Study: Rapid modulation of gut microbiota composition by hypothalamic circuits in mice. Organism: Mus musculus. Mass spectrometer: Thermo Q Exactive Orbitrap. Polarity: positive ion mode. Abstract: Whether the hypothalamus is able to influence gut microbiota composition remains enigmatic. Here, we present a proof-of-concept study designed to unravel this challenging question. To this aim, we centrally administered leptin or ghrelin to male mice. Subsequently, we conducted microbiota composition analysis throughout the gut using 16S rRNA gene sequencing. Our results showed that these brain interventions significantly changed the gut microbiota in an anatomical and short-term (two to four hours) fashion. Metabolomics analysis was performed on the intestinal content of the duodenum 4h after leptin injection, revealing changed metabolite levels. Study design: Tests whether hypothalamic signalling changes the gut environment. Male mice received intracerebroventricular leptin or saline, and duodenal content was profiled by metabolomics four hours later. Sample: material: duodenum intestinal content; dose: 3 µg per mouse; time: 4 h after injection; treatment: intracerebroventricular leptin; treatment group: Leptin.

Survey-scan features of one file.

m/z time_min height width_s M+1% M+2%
177.0246 12.04 1.6e6 13 - -
79.9898 12.04 1.5e6 65 - -
110.0570 12.04 1.0e6 13 - -
170.0923 12.04 9.4e5 35 7 -
138.0913 12.04 6.8e5 264 - -
88.0393 12.04 5.8e5 39 - -
348.0701 12.04 5.6e5 45 - -
121.0648 12.04 4.6e5 19 - -
76.0376 12.04 4.4e5 16 - -
189.1233 12.04 4.0e5 19 - -
60.0447 12.04 3.9e5 26 - -
87.0553 12.04 3.3e5 13 - -
144.0808 12.04 2.6e5 48 - -
83.0812 12.04 1.7e5 42 - -
123.0917 12.04 1.6e5 32 - -
76.0576 12.04 1.6e5 16 - -
81.9879 12.04 1.4e5 74 - -
146.1652 12.04 1.3e5 42 - -
276.1188 12.04 1.2e5 19 - -
166.0936 12.04 1.2e5 52 - -
382.1693 12.04 1.2e5 13 - -
182.0303 12.04 1.2e5 19 - -
122.0271 12.04 1.1e5 29 - -
598.3195 12.04 1.1e5 16 - -
217.1545 12.04 1.0e5 26 - -
135.0916 12.04 9.6e4 97 - -
142.1168 12.04 8.6e4 93 - -
345.1746 12.04 8.5e4 19 - -
118.0818 12.04 7.8e4 84 - -
126.0914 12.04 6.4e4 90 - -
348.3102 12.04 5.5e4 90 - -
432.2798 12.04 5.0e4 71 - -
129.0740 12.04 3.9e4 26 - -
100.0757 12.09 1.3e6 16 - -
203.1025 12.09 8.4e5 13 - -
367.1431 12.09 6.0e5 13 - -
83.0578 12.09 4.3e5 29 - -
173.0209 12.09 4.1e5 13 - -
132.0656 12.09 4.0e5 26 - -
327.1660 12.09 2.6e5 26 - -
341.1816 12.09 2.3e5 19 - -
216.9847 12.09 1.9e5 16 - -
277.1028 12.09 1.6e5 10 - -
347.1923 12.09 1.3e5 16 - -
601.3334 12.09 1.2e5 19 - -
109.0761 12.09 1.2e5 55 - -
114.0342 12.09 1.2e5 19 - -
152.0220 12.09 1.1e5 52 - -
114.0998 12.09 1.1e5 32 - -
116.0662 12.09 8.8e4 39 - -
179.1035 12.09 8.7e4 42 - -
101.0710 12.09 6.9e4 23 - -
146.0601 12.09 5.4e4 74 - -
438.3210 12.09 4.0e4 55 - -
195.1129 12.09 3.9e4 32 - -
178.0086 12.14 4.3e5 13 - -
139.0552 12.14 3.3e5 13 - -
110.0576 12.14 3.0e5 26 - -
116.1070 12.14 2.4e5 74 - -
120.1019 12.14 2.1e5 45 - -
248.1238 12.14 1.6e5 10 - -
434.2244 12.14 9.6e4 16 - -
125.1074 12.14 9.6e4 755 - -
742.2971 12.14 8.6e4 13 - -
369.2126 12.14 6.0e4 13 - -
610.5387 12.14 4.4e4 19 - -
568.2911 12.20 4.4e5 13 24 -
244.1290 12.20 3.1e5 13 - -
349.1713 12.20 1.1e5 19 - -
759.5716 12.20 6.9e4 116 - -
165.1022 12.20 6.1e4 87 - -
304.1500 12.20 5.7e4 13 - -
221.1131 12.25 4.8e5 10 - -
434.1879 12.25 3.4e5 13 - -
504.2814 12.25 1.7e5 26 - -
387.2963 12.25 1.2e5 19 - -
329.2178 12.25 1.1e5 13 - -
253.1214 12.31 1.5e6 16 9 -
275.1033 12.31 5.5e5 16 - -
218.1134 12.31 4.0e5 10 - -
130.1087 12.31 9.4e4 138 - -
68.0496 12.31 4.9e4 296 - -
441.3400 12.31 3.2e4 29 - -
137.0458 12.36 1.2e6 23 - -
141.1135 12.36 1.2e6 71 - -
319.1608 12.36 6.5e5 13 - -
204.0978 12.36 6.1e5 13 - -
437.1335 12.36 3.4e5 13 - -
341.1429 12.36 3.2e5 13 - -
249.1079 12.36 1.9e5 13 - -
132.0971 12.36 1.9e5 55 - -
407.2649 12.36 1.8e5 23 - -
173.0921 12.36 1.7e5 42 - -
190.1073 12.36 1.4e5 13 - -
532.3239 12.36 9.9e4 13 - -
118.0652 12.36 9.5e4 45 - -
149.0597 12.36 6.9e4 36 - -
123.0991 12.36 6.5e4 29 - -
152.0585 12.36 6.1e4 32 - -
233.1494 12.36 5.6e4 58 - -
300.2014 12.36 5.4e4 64 - -
144.1384 12.36 4.5e4 36 - -
209.9459 12.36 4.0e4 23 - -
787.6032 12.36 3.4e4 13 - -
114.1277 12.41 1.1e5 16 - -
134.0270 12.41 3.7e4 32 - -
205.0819 12.47 2.7e5 23 - -
430.3019 12.47 1.8e5 16 - -
107.9669 12.47 1.6e5 32 - -
229.1181 12.47 1.4e5 16 - -
425.2505 12.47 1.1e5 20 - -
106.0685 12.47 8.4e4 171 - -
115.0502 12.47 5.0e4 87 - -
126.0219 12.47 5.0e4 77 - -
132.0930 12.47 4.6e4 29 - -
238.0991 12.47 4.3e4 77 - -
123.0553 12.52 1.2e6 49 - -
132.0656 12.52 6.8e5 26 - -
247.1650 12.52 3.6e5 16 - -
333.1402 12.52 3.1e5 13 - -
204.0866 12.52 2.9e5 16 - -
230.1132 12.52 2.0e5 10 - -
372.3104 12.52 1.7e5 293 - -
306.1291 12.52 1.6e5 13 - -
435.2711 12.52 1.4e5 10 - -
89.0709 12.52 1.3e5 58 - -
302.0632 12.52 9.6e4 16 - -
139.0945 12.52 5.8e4 26 - -
145.0971 12.52 5.8e4 48 - -
95.0635 12.52 5.2e4 32 - -
138.9953 12.52 5.0e4 84 - -
195.0877 12.52 4.5e4 64 - -
175.1164 12.52 3.9e4 39 - -
146.0812 12.58 1.8e6 61 6 -
72.0809 12.58 1.5e6 52 - -
86.0964 12.58 1.5e6 74 - -
117.0739 12.58 1.1e6 48 - -
102.0550 12.58 8.5e5 58 - -
177.1022 12.58 7.0e5 48 16 -
640.4389 12.58 6.3e5 13 - -
160.0757 12.58 5.4e5 42 - -
401.2867 12.58 5.2e5 16 18 -
90.0580 12.58 4.0e5 16 - -
61.0287 12.58 3.6e5 13 - -
134.0812 12.58 3.3e5 55 - -
113.0710 12.58 2.8e5 61 - -
150.0759 12.58 2.7e5 23 - -
121.0760 12.58 1.9e5 26 - -
166.0805 12.58 1.5e5 55 - -
110.0598 12.58 1.4e5 36 - -
116.0748 12.58 1.3e5 26 - -
166.0789 12.58 1.2e5 32 - -
336.1649 12.58 1.2e5 13 - -
76.0417 12.58 1.0e5 23 - -
121.0811 12.58 9.5e4 61 - -
175.1105 12.58 8.8e4 52 - -
114.0740 12.58 8.4e4 58 - -
120.0905 12.58 8.1e4 81 - -
168.0931 12.58 7.4e4 26 - -
167.0835 12.58 7.0e4 26 - -
156.1019 12.58 6.9e4 61 - -
119.0833 12.58 6.9e4 64 - -
186.0760 12.58 6.5e4 19 - -
155.0687 12.58 6.2e4 48 - -
166.0962 12.58 5.9e4 45 - -
469.2222 12.58 5.8e4 16 - -
504.3175 12.58 5.4e4 23 - -
190.0862 12.58 5.1e4 55 - -
147.1129 12.58 4.8e4 45 - -
97.0635 12.58 4.6e4 77 - -
179.1178 12.58 4.4e4 42 - -
181.0971 12.58 4.4e4 51 - -
170.1175 12.58 3.7e4 23 - -
496.3394 12.58 3.6e4 29 - -
105.1104 12.58 3.4e4 32 - -
498.3397 12.68 6.6e5 19 22 -
469.2761 12.68 4.6e4 16 - -
238.0449 12.74 1.7e6 13 - -
122.0812 12.74 1.3e6 13 - -
453.2817 12.74 1.3e6 16 20 -
198.0526 12.74 7.8e5 13 - -
248.1239 12.74 4.0e5 16 - -
129.1022 12.74 2.6e5 26 - -
146.0924 12.74 2.1e5 16 - -
260.0268 12.74 1.8e5 13 - -
227.1445 12.74 1.7e5 10 - -
98.9842 12.74 9.6e4 13 - -
195.0028 12.74 8.3e4 13 - -
305.1451 12.74 8.0e4 16 - -
518.3094 12.74 7.7e4 32 - -
354.2130 12.74 4.9e4 13 - -
234.1083 12.79 9.1e5 13 - -
363.1870 12.79 2.6e5 13 - -
610.3556 12.79 2.4e5 13 - -
782.3791 12.79 2.1e5 13 - -
249.6734 12.79 1.8e5 16 - -
278.1344 12.79 1.7e5 29 - -
489.2302 12.79 1.6e5 10 - -
470.3334 12.79 1.5e5 16 - -
382.2445 12.79 9.1e4 23 - -
124.0758 12.79 6.9e4 97 - -
83.0491 12.79 3.5e4 39 - -
276.1188 12.84 5.0e5 9 - -
148.0968 12.84 3.3e5 16 - -
113.1074 12.84 1.5e5 19 - -
81.0425 12.84 1.1e5 51 - -
386.1852 12.84 8.1e4 19 - -
451.2660 12.84 7.5e4 16 - -
199.1805 12.84 5.2e4 68 - -
174.1277 12.84 4.1e4 35 - -
190.1185 12.84 4.0e4 45 - -
602.2716 12.90 3.3e4 16 - -
207.0975 12.95 9.4e5 19 - -
177.0870 12.95 8.7e5 13 - -
114.0624 12.95 4.2e5 93 - -
142.9481 12.95 2.5e5 29 - -
384.1874 12.95 1.4e5 22 - -
252.1440 12.95 1.4e5 19 - -
262.1032 12.95 1.1e5 29 - -
335.1557 12.95 8.8e4 19 - -
191.0663 12.95 8.2e4 16 - -
240.9247 12.95 7.8e4 16 - -
101.0710 12.95 6.4e4 58 - -
102.1278 12.95 5.4e4 84 - -
183.9886 12.95 5.0e4 68 - -
425.3366 12.95 4.5e4 48 - -
166.1226 12.95 4.4e4 32 - -
133.0737 12.95 4.4e4 42 - -
787.6026 12.95 4.1e4 19 - -
271.0744 12.95 3.8e4 13 - -
218.1134 13.00 1.2e6 13 - -
350.7336 13.00 5.7e5 13 38 -
169.0971 13.00 4.3e5 32 - -
358.2081 13.00 4.1e5 13 - -
700.4604 13.00 3.8e5 13 - -
266.1596 13.00 3.5e5 23 - -
240.0952 13.00 2.5e5 13 - -
133.0608 13.06 1.3e6 13 - -
517.7749 13.06 2.3e5 13 - -
343.2085 13.06 2.1e5 13 - -
421.2553 13.06 1.2e5 16 - -
204.1230 13.06 4.4e4 32 - -
123.0553 13.11 1.3e6 48 7 -
439.2662 13.11 3.5e5 13 - -
415.1928 13.11 2.9e5 23 - -
414.1982 13.11 1.9e5 19 - -
235.0923 13.11 1.6e5 16 - -
83.0407 13.11 1.5e5 42 - -
114.0345 13.11 1.2e5 39 - -
319.1608 13.11 1.2e5 13 - -
114.0553 13.11 1.1e5 32 - -
437.1749 13.11 9.5e4 23 - -
130.0611 13.11 6.7e4 87 - -
388.3052 13.11 4.4e4 23 - -
86.0236 13.11 4.1e4 71 - -
158.9219 13.11 3.8e4 26 - -
138.0662 13.11 3.7e4 23 - -
74.0965 13.17 1.8e6 148 - -
62.0603 13.17 1.7e6 90 2 -
72.0809 13.17 1.2e6 39 - -
122.0964 13.17 9.4e5 100 9 -
126.0550 13.17 7.3e5 51 - -
204.0978 13.17 4.3e5 16 - -
121.0760 13.17 4.3e5 13 - -
121.0648 13.17 4.2e5 58 - -
61.0287 13.17 3.8e5 13 - -
88.1120 13.17 2.5e5 829 - -
194.1176 13.17 2.3e5 939 - -
152.0705 13.17 2.2e5 67 - -
387.2711 13.17 1.9e5 13 - -
132.1073 13.17 1.8e5 26 - -
190.1073 13.17 1.5e5 16 - -
430.3022 13.17 1.3e5 13 - -
114.0996 13.17 1.3e5 42 - -
419.2422 13.17 1.2e5 19 - -
105.0699 13.17 1.1e5 19 - -
317.1452 13.17 1.1e5 10 - -
112.0758 13.17 9.7e4 48 - -
153.0658 13.17 9.7e4 299 - -
306.2788 13.17 9.4e4 45 - -
282.1187 13.17 9.3e4 10 - -
444.3177 13.17 8.6e4 19 - -
140.0705 13.17 8.5e4 306 - -
131.1204 13.17 8.3e4 71 - -
357.3551 13.17 7.5e4 90 - -
182.0925 13.17 7.1e4 29 - -
196.0968 13.17 7.0e4 77 - -
323.1015 13.17 6.8e4 29 - -
186.0873 13.17 6.4e4 16 - -
228.1957 13.17 6.3e4 74 - -
137.0652 13.17 6.0e4 45 - -
158.0811 13.17 5.9e4 58 - -
171.0764 13.17 5.7e4 35 - -
137.0710 13.17 5.5e4 71 - -
634.5395 13.17 5.3e4 58 - -
195.1127 13.17 4.9e4 23 - -
170.1175 13.17 4.6e4 19 - -
547.3236 13.17 4.6e4 13 - -
147.1127 13.17 4.6e4 26 - -
172.1331 13.17 4.5e4 13 - -
219.1340 13.17 4.4e4 19 - -
185.0921 13.17 4.3e4 32 - -
188.1281 13.17 4.3e4 23 - -
170.1004 13.17 4.2e4 16 - -
156.0655 13.17 4.0e4 23 - -
166.0966 13.17 4.0e4 39 - -
441.3401 13.17 3.8e4 26 - -
164.9301 13.17 3.8e4 19 - -
148.9935 13.17 3.6e4 16 - -
248.1238 13.22 5.0e5 13 - -
136.0426 13.22 5.9e4 32 - -
209.9459 13.22 3.9e4 19 - -
82.0481 13.27 8.3e5 90 - -
227.1250 13.27 4.5e5 58 10 -
401.2869 13.27 2.4e5 13 - -
97.0397 13.27 6.9e4 77 - -
222.1486 13.27 5.7e4 87 - -
100.0393 13.27 5.5e4 87 - -
199.1078 13.27 4.2e4 29 - -
256.1750 13.27 3.9e4 51 - -
79.9898 13.32 9.4e5 29 - -
106.0500 13.32 9.1e5 19 - -
108.0682 13.32 4.7e5 209 - -
67.0418 13.32 4.4e5 22 - -
601.3341 13.32 2.3e5 19 - -
83.0811 13.32 1.7e5 42 - -
319.1244 13.32 1.5e5 16 - -
81.0478 13.32 1.3e5 22 - -
484.3240 13.32 1.1e5 16 - -
181.9882 13.32 8.3e4 32 - -
152.0819 13.32 8.1e4 90 - -
96.0574 13.32 6.7e4 125 - -
180.9897 13.32 5.7e4 74 - -
186.9810 13.32 5.3e4 32 - -
167.0128 13.32 4.9e4 45 - -
540.3140 13.38 1.7e5 13 - -
81.0643 13.38 5.8e4 225 - -
258.1325 13.43 9.0e5 13 - -
371.1688 13.43 5.1e5 19 - -
121.0760 13.43 4.3e5 19 - -
131.0815 13.43 3.8e5 19 - -
117.0658 13.43 3.8e5 19 - -
75.0634 13.43 2.5e5 16 - -
75.0571 13.43 1.9e5 16 - -
542.1725 13.43 1.9e5 13 - -
552.3135 13.43 1.8e5 13 - -
215.1390 13.43 1.7e5 35 - -
103.0866 13.43 1.6e5 41 - -
146.1175 13.43 1.6e5 254 - -
221.0182 13.43 1.5e5 13 - -
130.1226 13.43 1.3e5 216 - -
128.1433 13.43 1.1e5 22 - -
173.1286 13.43 1.1e5 25 - -
155.0814 13.43 1.0e5 299 - -
114.0553 13.43 1.0e5 48 - -
152.1071 13.43 7.8e4 80 - -
172.0966 13.43 7.1e4 16 - -
167.0825 13.43 6.9e4 42 - -
117.1023 13.43 5.8e4 132 - -
148.0798 13.43 4.9e4 35 - -
70.0218 13.43 4.5e4 13 - -
184.0733 13.49 1.7e6 16 - -
64.5264 13.49 1.7e6 13 - -
104.1071 13.49 1.3e6 19 7 -
794.2979 13.49 9.0e5 13 - -
553.1689 13.49 5.3e5 13 - -
166.0617 13.49 2.6e5 13 - -
166.0264 13.49 2.1e5 13 - -
64.7772 13.49 2.0e5 13 - -
71.0708 13.49 1.3e5 13 - -
443.5889 13.49 1.3e5 13 - -
115.0724 13.49 1.1e5 45 - -
95.0562 13.49 5.9e4 116 - -
159.1128 13.49 5.5e4 83 - -
258.1216 13.54 1.4e6 19 - -
308.0905 13.54 6.0e5 16 - -
382.2261 13.54 3.6e5 13 - -
387.2969 13.54 2.7e5 16 - -
591.3499 13.54 9.1e4 16 - -
190.1436 13.54 6.1e4 54 - -
373.2807 13.59 4.9e5 16 - -
515.3550 13.59 4.0e5 13 - -
83.0804 13.59 2.6e5 35 - -
187.1442 13.59 1.2e5 19 - -
102.0662 13.59 1.1e5 61 - -
305.1452 13.59 6.7e4 32 - -
123.0553 13.64 1.4e6 22 6 -
163.0713 13.64 6.4e5 13 - -
368.2290 13.64 4.7e5 13 - -
114.0712 13.64 3.8e5 25 - -
114.0727 13.64 1.4e5 54 - -
138.1025 13.64 1.2e5 29 - -
498.2304 13.64 9.7e4 16 - -
209.0920 13.64 6.9e4 241 - -
416.2862 13.64 6.6e4 39 - -
444.3175 13.64 5.7e4 13 - -
324.2892 13.64 4.5e4 148 - -
502.4975 13.64 4.3e4 74 - -
166.1226 13.64 4.0e4 55 - -
233.1064 13.64 3.3e4 16 - -
